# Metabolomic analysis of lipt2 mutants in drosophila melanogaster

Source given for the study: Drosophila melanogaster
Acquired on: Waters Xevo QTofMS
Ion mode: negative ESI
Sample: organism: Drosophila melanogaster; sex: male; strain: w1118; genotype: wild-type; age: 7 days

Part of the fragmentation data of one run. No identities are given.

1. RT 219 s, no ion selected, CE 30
59.0129 ... 1.00, 78.9580 ... 0.47, 90.3349 ... 0.13, 92.0271 ... 0.13, 93.0366 ... 0.60, 94.9234 ... 0.13, 96.9675 ... 0.20, 108.0306 ... 0.13, 112.3364 ... 0.07, 118.9180 ... 0.13, 119.6345 ... 0.07, 124.3257 ... 0.07, 129.5829 ... 0.07, 130.5518 ... 0.07, 137.7176 ... 0.07, 138.9747 ... 0.13, 141.0294 ... 0.13, 143.7187 ... 0.07, 156.9868 ... 0.26, 159.0057 ... 0.13, 174.9961 ... 0.25, 202.9880 ... 0.13, 217.0053 ... 0.82, 324.8945 ... 0.13, 347.0365 ... 0.13, 369.0289 ... 0.27, 796.7800 ... 0.13, 801.8618 ... 0.13

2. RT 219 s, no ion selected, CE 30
59.0161 ... 0.71, 78.9572 ... 0.35, 93.0336 ... 1.00, 96.9662 ... 0.35, 112.9879 ... 0.47, 126.9938 ... 0.24, 132.3436 ... 0.24, 137.0233 ... 0.24, 141.0240 ... 0.37, 153.0549 ... 0.24, 154.0680 ... 0.24, 154.4620 ... 0.12, 154.5093 ... 0.12, 156.9747 ... 0.59, 157.9879 ... 0.24, 158.9100 ... 0.24, 168.8243 ... 0.35, 173.0148 ... 0.47, 175.0265 ... 0.24, 202.9967 ... 0.59, 217.0002 ... 0.94, 217.7668 ... 0.24, 297.9982 ... 0.24, 328.5344 ... 0.24, 338.8942 ... 0.24, 347.0376 ... 0.24, 369.0289 ... 0.24, 488.2123 ... 0.24

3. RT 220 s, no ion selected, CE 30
59.0156 ... 1.00, 72.9378 ... 0.18, 76.4829 ... 0.18, 78.9592 ... 0.35, 92.9232 ... 0.18, 93.0323 ... 0.61, 94.0410 ... 0.26, 112.9823 ... 0.26, 135.0302 ... 0.18, 137.0191 ... 0.35, 141.0230 ... 0.44, 147.7020 ... 0.18, 149.0535 ... 0.18, 158.2352 ... 0.09, 158.3548 ... 0.09, 173.0130 ... 0.35, 175.0064 ... 0.18, 179.4587 ... 0.18, 202.9771 ... 0.35, 216.9989 ... 0.70, 239.0917 ... 0.18, 347.0316 ... 0.26, 348.0406 ... 0.18, 356.9920 ... 0.18, 432.8640 ... 0.18, 738.0532 ... 0.18, 804.3971 ... 0.18, 889.1095 ... 0.18

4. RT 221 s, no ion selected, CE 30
59.0166 ... 1.00, 60.0162 ... 0.25, 87.0365 ... 0.17, 92.9231 ... 0.25, 93.0323 ... 0.73, 102.9556 ... 0.25, 112.9914 ... 0.34, 119.0357 ... 0.17, 119.9501 ... 0.17, 129.9697 ... 0.17, 133.6046 ... 0.08, 135.2734 ... 0.08, 135.5242 ... 0.08, 137.0191 ... 0.17, 141.0107 ... 0.17, 145.0138 ... 0.17, 149.0504 ... 0.17, 156.9876 ... 0.25, 158.4505 ... 0.17, 173.0036 ... 0.17, 174.9707 ... 0.25, 192.0641 ... 0.17, 202.9849 ... 0.25, 204.9657 ... 0.17, 217.0005 ... 0.42, 263.9076 ... 0.17, 347.0475 ... 0.17, 358.9292 ... 0.17

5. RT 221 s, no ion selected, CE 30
59.0157 ... 1.00, 78.9586 ... 0.10, 92.9354 ... 0.10, 93.0335 ... 0.10, 112.9886 ... 0.20, 118.7554 ... 0.05, 121.4302 ... 0.05, 132.6245 ... 0.05, 136.5223 ... 0.05, 137.0414 ... 0.10, 139.0451 ... 0.10, 140.6045 ... 0.05, 148.0374 ... 0.10, 150.4928 ... 0.05, 156.9829 ... 0.28, 160.3314 ... 0.05, 168.8345 ... 0.10, 173.0036 ... 0.10, 175.0038 ... 0.41, 179.0428 ... 0.10, 194.9481 ... 0.10, 202.9890 ... 0.15, 216.9970 ... 0.25, 244.4041 ... 0.10, 350.9491 ... 0.10, 724.2263 ... 0.10, 974.4034 ... 0.10, 999.7518 ... 0.10

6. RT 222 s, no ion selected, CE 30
59.0154 ... 1.00, 102.9651 ... 0.11, 104.9493 ... 0.11, 123.0441 ... 0.28, 126.9955 ... 0.17, 141.0218 ... 0.11, 144.9950 ... 0.11, 149.4524 ... 0.06, 150.0510 ... 0.22, 151.3286 ... 0.17, 152.2868 ... 0.06, 156.9682 ... 0.22, 159.4818 ... 0.06, 161.5300 ... 0.06, 161.6749 ... 0.06, 161.7233 ... 0.06, 164.2408 ... 0.06, 168.8224 ... 0.11, 173.0181 ... 0.39, 182.8652 ... 0.17, 192.0593 ... 0.17, 194.0768 ... 0.11, 197.5591 ... 0.11, 209.9423 ... 0.11, 216.9934 ... 0.40, 229.9837 ... 0.11, 498.2302 ... 0.11, 677.8544 ... 0.11

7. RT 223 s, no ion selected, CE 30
59.0123 ... 0.88, 93.0336 ... 0.50, 102.9618 ... 0.25, 112.9925 ... 0.25, 119.0388 ... 0.25, 123.0424 ... 0.25, 126.9978 ... 0.38, 141.0031 ... 0.38, 144.9981 ... 0.25, 148.0444 ... 0.50, 149.4369 ... 0.12, 150.0539 ... 0.25, 154.2729 ... 0.12, 155.4087 ... 0.12, 155.5196 ... 0.12, 156.9880 ... 0.38, 157.7652 ... 0.12, 158.2514 ... 0.12, 160.9763 ... 0.38, 170.8379 ... 0.25, 173.0051 ... 0.62, 174.8304 ... 0.25, 174.9896 ... 0.38, 192.0747 ... 0.50, 202.9849 ... 0.38, 216.9990 ... 1.00, 346.9648 ... 0.25, 374.9643 ... 0.25

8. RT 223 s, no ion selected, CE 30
59.0158 ... 1.00, 92.9293 ... 0.11, 96.9725 ... 0.11, 100.9806 ... 0.11, 109.0282 ... 0.11, 109.0647 ... 0.11, 112.9845 ... 0.48, 119.0283 ... 0.11, 121.9548 ... 0.11, 122.0384 ... 0.11, 123.0396 ... 0.31, 128.9594 ... 0.11, 129.9801 ... 0.11, 134.8644 ... 0.11, 141.0145 ... 0.11, 145.0156 ... 0.23, 149.0497 ... 0.11, 149.0768 ... 0.11, 150.0518 ... 0.29, 150.9170 ... 0.11, 156.9817 ... 0.63, 158.9989 ... 0.26, 160.9745 ... 0.11, 170.8392 ... 0.23, 174.9925 ... 0.23, 192.0776 ... 0.23, 202.9936 ... 0.34, 217.0042 ... 0.40

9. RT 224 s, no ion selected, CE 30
59.0158 ... 0.88, 92.9293 ... 0.12, 95.0406 ... 0.12, 112.9845 ... 0.19, 121.0224 ... 0.12, 122.0388 ... 0.12, 123.0421 ... 0.61, 123.6480 ... 0.06, 127.0009 ... 0.31, 127.6274 ... 0.06, 131.0340 ... 0.12, 135.0430 ... 0.19, 144.9913 ... 0.19, 148.0473 ... 0.19, 149.0462 ... 0.50, 150.0513 ... 1.00, 156.9841 ... 0.40, 160.2111 ... 0.12, 172.8366 ... 0.19, 173.0065 ... 0.25, 174.9769 ... 0.12, 178.8646 ... 0.12, 192.0580 ... 0.56, 194.0780 ... 0.44, 202.9916 ... 0.12, 216.9975 ... 0.19, 358.9108 ... 0.12, 971.5950 ... 0.12

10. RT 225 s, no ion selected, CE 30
59.0135 ... 0.71, 93.0516 ... 0.12, 112.9847 ... 0.18, 121.0324 ... 0.12, 123.0393 ... 0.26, 132.0477 ... 0.12, 134.0227 ... 0.12, 142.9707 ... 0.12, 146.9636 ... 0.12, 148.0446 ... 0.29, 149.0507 ... 0.94, 150.0595 ... 1.00, 151.0221 ... 0.12, 151.0664 ... 0.18, 151.1702 ... 0.12, 154.9630 ... 0.12, 156.9778 ... 0.41, 159.0014 ... 0.18, 170.8358 ... 0.18, 173.0079 ... 0.12, 174.0598 ... 0.18, 188.9750 ... 0.12, 192.0657 ... 0.82, 194.0745 ... 0.18, 202.9871 ... 0.24, 216.9962 ... 0.24, 258.9212 ... 0.12, 292.9147 ... 0.12

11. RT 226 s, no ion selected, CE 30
52.0797 ... 0.11, 58.0327 ... 0.21, 59.0140 ... 0.63, 59.1956 ... 0.11, 74.2378 ... 0.11, 101.0251 ... 0.11, 104.9629 ... 0.11, 105.0404 ... 0.11, 112.9892 ... 0.11, 118.9904 ... 0.11, 121.0292 ... 0.16, 122.0299 ... 0.16, 123.0440 ... 0.87, 124.0435 ... 0.11, 126.9979 ... 0.16, 131.0369 ... 0.11, 134.0301 ... 0.11, 135.0382 ... 0.11, 141.0280 ... 0.16, 148.0366 ... 0.37, 149.0475 ... 1.00, 150.0516 ... 0.89, 170.8386 ... 0.16, 172.8247 ... 0.21, 192.0671 ... 0.95, 194.0770 ... 0.26, 202.9861 ... 0.21, 217.0003 ... 0.26

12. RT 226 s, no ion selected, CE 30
59.0155 ... 0.50, 87.0130 ... 0.06, 91.0504 ... 0.06, 94.9234 ... 0.06, 96.9661 ... 0.06, 99.0406 ... 0.06, 102.9542 ... 0.10, 112.9995 ... 0.06, 121.0324 ... 0.06, 122.0442 ... 0.13, 123.0441 ... 0.32, 133.0307 ... 0.13, 141.0152 ... 0.13, 142.9749 ... 0.06, 148.0420 ... 0.23, 149.0449 ... 0.48, 150.0558 ... 1.00, 156.0775 ... 0.06, 156.9845 ... 0.23, 158.9938 ... 0.06, 160.0434 ... 0.06, 160.8981 ... 0.06, 184.0982 ... 0.10, 188.9850 ... 0.10, 192.0661 ... 0.71, 194.0833 ... 0.45, 202.9979 ... 0.10, 217.0073 ... 0.29
